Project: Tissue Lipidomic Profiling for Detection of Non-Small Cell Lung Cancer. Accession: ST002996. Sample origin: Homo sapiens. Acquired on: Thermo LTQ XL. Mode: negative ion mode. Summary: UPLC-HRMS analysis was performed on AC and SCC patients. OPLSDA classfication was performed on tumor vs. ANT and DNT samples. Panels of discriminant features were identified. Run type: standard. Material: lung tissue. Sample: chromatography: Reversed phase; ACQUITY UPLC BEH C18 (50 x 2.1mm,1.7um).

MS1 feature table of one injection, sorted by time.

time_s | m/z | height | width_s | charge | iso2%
290 | 201.0406 | 2.1e4 | 94 | - | -
290 | 423.3266 | 1.4e4 | 8 | - | -
290 | 114.0180 | 1.4e4 | 10 | - | -
290 | 165.0292 | 1.3e4 | 24 | - | -
290 | 235.0612 | 1.2e4 | 11 | - | -
290 | 280.9378 | 1.2e4 | 20 | - | -
290 | 254.0312 | 9.9e3 | 12 | - | -
290 | 177.0544 | 9.6e3 | 11 | - | -
292 | 161.9770 | 1.5e4 | 18 | - | -
292 | 112.0388 | 1.5e4 | 6 | - | -
292 | 213.0762 | 1.4e4 | 20 | - | -
292 | 199.1328 | 1.2e4 | 20 | - | -
292 | 221.1172 | 1.0e4 | 11 | - | -
292 | 223.0612 | 9.5e3 | 7 | - | -
293 | 648.9137 | 1.3e4 | 20 | - | -
293 | 205.0243 | 1.1e4 | 8 | - | -
293 | 356.9196 | 1.0e4 | 12 | - | -
294 | 161.0343 | 1.7e4 | 94 | - | -
294 | 150.0294 | 1.5e4 | 23 | - | -
294 | 175.0136 | 1.4e4 | 10 | - | -
294 | 250.9639 | 1.4e4 | 20 | - | -
294 | 189.8877 | 1.2e4 | 14 | - | -
294 | 218.9699 | 1.2e4 | 11 | - | -
295 | 266.9513 | 1.4e4 | 57 | - | -
295 | 208.0612 | 1.2e4 | 20 | - | -
295 | 247.8090 | 1.1e4 | 14 | - | -
295 | 197.9576 | 1.1e4 | 13 | - | -
295 | 200.0561 | 1.0e4 | 27 | - | -
295 | 162.0013 | 9.6e3 | 8 | - | -
296 | 158.8917 | 1.6e4 | 24 | - | -
296 | 191.0198 | 1.6e4 | 8 | - | -
296 | 178.8637 | 1.4e4 | 10 | - | -
296 | 160.0390 | 1.2e4 | 12 | - | -
296 | 184.9490 | 1.0e4 | 12 | - | -
298 | 271.1908 | 1.4e4 | 11 | - | -
298 | 227.0916 | 1.4e4 | 13 | - | -
298 | 201.0760 | 1.3e4 | 15 | - | -
298 | 220.8765 | 1.3e4 | 8 | - | -
298 | 149.9868 | 1.3e4 | 16 | - | -
298 | 495.3029 | 1.2e4 | 15 | - | -
